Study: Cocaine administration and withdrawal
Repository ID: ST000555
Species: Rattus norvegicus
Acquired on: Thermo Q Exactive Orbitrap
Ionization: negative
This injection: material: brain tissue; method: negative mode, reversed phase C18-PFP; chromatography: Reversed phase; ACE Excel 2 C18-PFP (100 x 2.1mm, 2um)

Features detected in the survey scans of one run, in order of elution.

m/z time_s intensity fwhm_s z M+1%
566.9 331 1.9e4 2 - -
323.2 331 1.7e4 2 - -
782.8 331 1.6e4 3 - -
916.9 331 1.4e4 2 - -
407.2 331 1.4e4 3 - -
398.8 331 1.3e4 2 - -
824.4 331 1.1e4 2 - -
737.5 331 1.0e4 4 - -
368.2 331 1.0e4 3 - -
991.4 331 8.2e3 2 - -
123.0 331 8.2e3 3 - -
843.2 331 3.2e4 3 - -
237.2 331 3.0e4 2 - -
849.4 331 2.5e4 3 - -
923.1 331 2.4e4 2 - -
957.5 331 2.2e4 2 - -
914.7 331 2.1e4 4 1 53
938.6 331 1.8e4 3 1 77
810.3 331 1.6e4 3 - -
619.0 331 1.4e4 3 - -
185.1 331 1.4e4 2 - -
121.0 331 1.1e4 6 - -
441.3 331 1.0e4 2 - -
138.2 331 1.0e4 3 - -
160.9 331 7.9e3 3 - -
732.7 331 7.8e3 3 - -
660.7 332 3.5e4 2 - -
884.5 332 3.0e4 3 - -
931.2 332 2.6e4 2 - -
902.5 332 2.4e4 3 - -
930.1 332 2.2e4 2 - -
582.0 332 2.1e4 4 - -
372.3 332 2.0e4 2 - -
325.3 332 1.8e4 8 - -
480.5 332 1.6e4 2 - -
93.1 332 1.5e4 2 - -
656.7 332 1.4e4 3 - -
313.3 332 1.3e4 2 - -
382.6 332 1.2e4 2 - -
744.8 332 1.2e4 2 - -
825.7 332 1.0e4 3 - -
758.5 332 9.7e3 2 - -
856.3 332 3.6e4 4 - -
890.5 332 2.6e4 4 - -
314.5 332 2.4e4 2 - -
556.2 332 1.8e4 2 - -
373.4 332 1.4e4 2 - -
913.4 332 1.2e4 1 - -
726.4 332 9.3e3 3 - -
894.4 332 9.3e3 2 - -
740.4 332 5.9e3 3 - -
167.0 332 5.8e3 2 - -
842.2 332 4.9e4 3 - -
651.5 332 3.7e4 5 - -
789.5 332 2.7e4 4 - -
906.8 332 1.4e4 2 - -
815.5 332 9.9e3 3 - -
814.4 332 9.7e3 3 - -
845.3 332 8.6e3 3 - -
967.4 332 7.7e3 3 - -
982.5 332 5.9e3 3 - -
254.2 333 2.8e4 3 - -
851.4 333 2.5e4 4 1 44
836.5 333 2.3e4 3 - -
101.0 333 1.2e4 3 - -
85.0 333 9.7e3 4 - -
627.1 333 2.4e4 5 1 58
593.1 333 2.3e4 3 - -
676.7 333 2.2e4 2 - -
518.5 333 2.0e4 2 - -
511.4 333 1.0e4 2 - -
430.3 333 4.7e4 2 - -
460.4 333 3.5e4 2 - -
584.1 333 2.7e4 4 - -
129.0 333 1.7e4 2 - -
409.2 333 1.5e4 2 - -
862.7 333 1.3e4 3 - -
554.3 334 4.6e4 4 - -
867.2 334 3.8e4 2 - -
353.3 334 3.8e4 2 - -
685.2 334 3.5e4 2 - -
399.3 334 3.3e4 2 - -
633.1 334 3.2e4 3 - -
417.5 334 3.1e4 2 - -
416.3 334 3.1e4 4 - -
367.3 334 2.9e4 1 - -
666.5 334 2.7e4 2 - -
433.5 334 2.3e4 2 - -
361.5 334 2.1e4 3 - -
498.3 334 1.9e4 2 - -
624.8 334 1.5e4 2 - -
860.8 334 1.3e4 3 - -
640.4 334 4.2e4 3 - -
725.6 334 3.9e4 4 - -
838.3 334 2.9e4 4 - -
818.0 334 2.9e4 2 - -
225.2 334 2.5e4 6 - -
665.4 334 1.9e4 2 - -
812.1 334 1.6e4 3 - -
609.4 334 1.1e4 2 - -
736.3 334 1.0e4 3 - -
897.7 335 4.8e4 2 - -
804.2 335 2.7e4 4 - -
369.3 335 2.0e4 4 - -
488.5 335 1.7e4 3 - -
506.5 335 1.3e4 6 - -
902.5 335 4.6e4 4 - -
719.4 335 3.7e4 2 - -
157.1 335 3.6e4 3 - -
351.4 335 3.6e4 3 - -
647.5 335 3.5e4 6 - -
314.5 335 3.0e4 4 - -
653.6 335 2.8e4 3 - -
851.7 335 2.3e4 5 - -
779.2 335 2.2e4 8 - -
497.6 335 1.1e4 4 - -
711.6 335 1.1e4 4 - -
526.4 335 4.8e4 4 - -
932.5 335 4.8e4 3 - -
993.2 335 3.5e4 4 - -
785.5 335 3.4e4 6 - -
537.0 335 3.1e4 2 - -
900.7 335 3.0e4 3 - -
985.8 335 2.6e4 2 - -
915.5 335 2.1e4 4 - -
352.4 335 2.0e4 6 - -
712.6 335 1.2e4 4 - -
338.2 335 1.2e4 3 - -
587.5 335 1.1e4 4 - -
873.6 336 4.9e4 10 - -
687.2 336 4.7e4 2 - -
628.8 336 4.1e4 3 - -
944.3 336 4.0e4 3 - -
686.5 336 3.1e4 7 - -
814.1 336 2.2e4 4 - -
920.7 336 2.0e4 3 - -
941.4 336 2.0e4 2 - -
588.3 336 1.8e4 3 - -
737.5 336 1.8e4 3 - -
655.7 336 1.7e4 3 - -
994.7 336 1.7e4 4 - -
943.3 336 1.2e4 6 - -
395.6 336 4.8e4 3 - -
571.9 336 4.2e4 2 - -
382.2 336 4.1e4 2 - -
231.3 336 3.0e4 2 - -
213.3 336 2.8e4 5 - -
547.8 336 2.0e4 3 - -
983.5 336 1.5e4 3 - -
755.6 336 1.5e4 4 - -
463.5 336 1.2e4 5 - -
831.5 337 4.4e4 3 - -
649.7 337 4.3e4 2 - -
323.0 337 3.6e4 2 - -
396.9 337 3.1e4 5 - -
249.2 337 3.0e4 4 - -
775.5 337 3.0e4 3 - -
843.2 337 2.5e4 3 - -
738.2 337 2.3e4 2 - -
341.3 337 2.3e4 3 - -
827.8 337 2.1e4 3 - -
263.2 337 2.1e4 4 - -
732.5 337 1.9e4 2 - -
641.3 337 1.4e4 1 - -
762.8 337 4.3e4 2 - -
517.5 337 3.6e4 2 - -
819.6 337 2.9e4 4 - -
766.2 337 2.1e4 2 - -
662.4 337 2.0e4 3 - -
730.5 337 1.8e4 2 - -
671.6 337 1.3e4 2 - -
710.5 337 1.2e4 7 - -
810.9 337 1.0e4 3 - -
709.0 337 9.2e3 5 - -
529.0 337 8.0e3 3 - -
161.0 337 6.2e3 5 - -
889.7 338 3.7e4 2 - -
929.9 338 1.9e4 6 - -
848.3 338 1.7e4 4 - -
892.3 338 1.6e4 5 - -
387.3 338 1.3e4 2 - -
947.7 338 1.2e4 2 - -
270.4 338 1.1e4 4 - -
689.4 338 7.4e3 2 - -
820.1 338 4.7e4 4 - -
856.1 338 2.9e4 4 1 83
850.6 338 2.7e4 2 - -
423.6 338 2.6e4 4 - -
324.5 338 1.5e4 1 - -
868.8 338 1.4e4 3 - -
718.8 338 1.4e4 4 - -
925.2 338 9.1e3 2 - -
930.3 338 2.4e4 6 - -
641.2 338 1.9e4 3 - -
461.5 338 1.9e4 3 1 49
880.2 338 1.7e4 3 - -
846.6 338 1.7e4 2 - -
129.0 338 1.5e4 1 - -
816.1 338 1.3e4 5 - -
655.4 338 1.0e4 3 - -
306.3 338 8.1e3 2 - -
441.3 338 7.7e3 3 - -
845.6 338 6.1e3 9 - -
923.4 339 4.1e4 2 - -
348.7 339 3.0e4 4 - -
736.6 339 2.3e4 4 - -
928.4 339 1.7e4 2 - -
627.5 339 1.6e4 2 - -
339.3 339 1.4e4 3 - -
849.8 339 1.4e4 3 - -
903.2 339 1.3e4 1 - -
788.8 339 1.2e4 4 - -
925.7 339 1.0e4 2 - -
709.5 339 8.8e3 5 - -
425.3 339 8.3e3 3 - -
356.0 339 7.9e3 7 - -
708.4 339 6.5e3 5 - -
979.4 339 4.7e4 2 1 44
380.9 339 4.6e4 3 - -
349.2 339 3.6e4 3 - -
544.0 339 3.1e4 3 1 29
583.9 339 2.9e4 5 - -
660.8 339 2.7e4 4 - -
391.7 339 2.5e4 2 - -
271.3 339 1.8e4 3 - -
866.0 339 1.7e4 3 - -
959.4 339 1.7e4 2 - -
878.4 339 1.4e4 5 - -
684.2 339 1.2e4 3 1 45
681.3 339 1.1e4 5 - -
656.5 339 1.1e4 2 - -
621.0 339 1.0e4 3 - -
669.5 339 1.0e4 3 - -
507.5 339 8.5e3 6 - -
377.4 339 6.9e3 6 - -
313.4 339 6.4e3 4 - -
388.6 339 5.9e3 4 - -
972.3 339 2.7e4 2 - -
355.0 339 1.9e4 4 - -
915.1 339 1.6e4 6 - -
802.3 339 1.4e4 5 - -
513.0 339 1.2e4 4 - -
959.0 339 1.0e4 2 - -
397.4 339 7.6e3 5 - -
982.2 339 7.1e3 4 - -
617.4 340 3.1e4 2 - -
637.8 340 3.0e4 3 1 59
538.3 340 2.2e4 3 - -
993.0 340 2.0e4 4 - -
563.5 340 1.7e4 3 - -
535.7 340 1.4e4 4 - -
328.7 340 1.3e4 2 - -
802.7 340 1.3e4 3 - -
932.3 340 1.3e4 5 - -
523.4 340 1.1e4 4 - -
690.4 340 1.0e4 4 - -
342.9 340 9.6e3 3 - -
822.3 340 9.6e3 5 - -
668.5 340 8.1e3 5 - -
407.3 340 3.6e4 3 - -
536.1 340 2.7e4 2 - -
945.4 340 2.6e4 4 1 83
575.9 340 2.3e4 3 - -
903.8 340 2.2e4 3 - -
824.2 340 2.0e4 4 1 64
927.7 340 1.5e4 2 - -
818.8 340 1.4e4 4 - -
777.3 340 1.2e4 3 - -
750.6 340 1.2e4 6 - -
943.5 340 1.1e4 3 - -
528.3 340 1.0e4 3 - -
644.7 340 1.0e4 3 - -
828.8 340 7.6e3 4 - -
920.5 340 6.1e3 2 - -
994.1 341 2.5e4 4 - -
902.7 341 1.8e4 2 - -
914.3 341 1.8e4 3 - -
938.5 341 1.7e4 3 - -
995.4 341 1.5e4 3 - -
719.7 341 1.4e4 4 - -
850.4 341 1.4e4 3 - -
542.1 341 1.0e4 5 - -
411.4 341 9.6e3 7 - -
984.9 341 9.4e3 3 - -
907.5 341 9.3e3 2 1 55
626.9 341 8.9e3 3 - -
457.4 341 6.8e3 2 - -
347.3 341 3.3e4 11 - -
965.2 341 1.4e4 4 - -
765.6 341 1.3e4 2 - -
601.5 341 1.3e4 2 - -
966.6 341 1.2e4 4 - -
978.4 341 1.1e4 4 - -
354.4 341 9.0e3 2 - -
897.2 341 7.3e3 3 - -
707.7 341 7.2e3 2 - -
950.7 341 6.8e3 4 - -
975.2 341 6.6e3 3 - -
867.7 341 6.5e3 4 - -
679.5 341 6.0e3 3 - -
87.1 341 5.9e3 6 - -
836.6 341 4.4e4 6 1 52
334.4 341 4.2e4 3 - -
807.6 341 2.5e4 3 1 58
663.7 341 2.2e4 4 - -
891.3 341 2.0e4 2 - -
327.3 341 2.0e4 3 - -
889.5 341 1.7e4 7 - -
888.5 341 1.5e4 2 - -
830.0 341 1.3e4 2 - -
522.2 341 1.3e4 2 - -
805.0 341 1.2e4 6 - -
744.7 341 1.1e4 4 - -
940.4 341 1.0e4 2 - -
304.3 341 1.0e4 6 - -
906.8 341 9.9e3 1 - -
893.4 341 9.1e3 2 - -
998.6 341 8.7e3 2 - -
558.0 341 8.2e3 5 - -
758.3 341 6.6e3 5 - -
913.3 341 6.4e3 3 - -
818.3 342 2.5e4 3 - -
972.8 342 1.9e4 2 - -
949.2 342 1.0e4 4 - -
245.3 342 2.1e4 2 - -
964.3 342 1.5e4 6 - -
355.5 342 1.1e4 7 - -
246.2 342 9.7e3 1 - -
688.9 342 9.1e3 3 - -
684.4 342 8.3e3 5 - -
377.1 342 7.7e3 5 - -
336.4 343 2.8e4 4 - -
583.1 343 2.0e4 3 - -
871.6 343 1.2e4 2 - -
585.0 343 1.0e4 2 - -
369.2 343 9.7e3 6 - -
537.5 343 6.7e3 6 - -
335.4 343 4.8e4 3 - -
543.8 343 4.1e4 4 1 12
251.3 343 3.6e4 4 - -
560.6 343 3.5e4 4 - -
576.2 343 2.8e4 3 - -
789.7 343 2.0e4 4 - -
252.3 343 1.5e4 3 - -
500.3 343 1.5e4 4 - -
419.5 343 1.4e4 2 - -
928.7 343 1.4e4 3 - -
608.8 343 1.3e4 8 1 52
642.1 343 1.3e4 3 - -
814.3 343 8.0e3 3 - -
449.5 343 7.8e3 7 - -
511.5 343 6.2e3 3 - -
343.2 343 1.6e4 3 - -
899.4 343 1.6e4 4 - -
540.8 343 1.5e4 4 - -
545.1 343 1.1e4 4 - -
945.1 343 1.1e4 9 - -
635.8 343 1.1e4 5 - -
734.3 343 9.1e3 7 - -
610.4 343 8.6e3 7 - -
702.5 343 7.6e3 4 - -
179.1 343 6.7e3 8 - -
706.5 343 6.6e3 2 - -
575.5 344 3.3e4 2 - -
349.1 344 3.0e4 3 - -
711.0 344 2.3e4 4 - -
574.1 344 2.0e4 3 - -
275.3 344 1.7e4 2 - -
810.3 344 1.4e4 5 - -
522.3 344 1.3e4 2 - -
507.1 344 1.2e4 2 - -
578.0 344 8.5e3 3 - -
431.4 344 7.6e3 3 - -
439.4 344 7.2e3 11 - -
615.2 344 7.2e3 3 - -
322.5 344 6.3e3 2 - -
711.8 344 2.2e4 3 - -
687.1 344 1.8e4 8 1 62
588.3 344 1.3e4 3 1 55
542.8 344 1.3e4 4 - -
891.0 344 1.3e4 3 - -
703.4 344 8.0e3 2 - -
385.4 344 7.1e3 3 - -
489.3 344 6.6e3 3 - -
880.6 344 5.8e3 4 - -
806.9 345 2.5e4 2 - -
657.8 345 1.8e4 6 - -
883.0 345 1.7e4 6 - -
632.0 345 1.5e4 3 - -
628.3 345 1.4e4 5 - -
709.5 345 1.3e4 3 - -
693.4 345 1.3e4 3 - -
669.1 345 1.1e4 5 - -
701.7 345 1.1e4 6 - -
536.5 345 1.1e4 3 - -
733.5 345 1.0e4 6 - -
483.2 345 7.9e3 3 - -
973.0 345 6.3e3 4 - -
459.4 345 3.9e4 5 - -
997.2 345 3.0e4 2 1 47
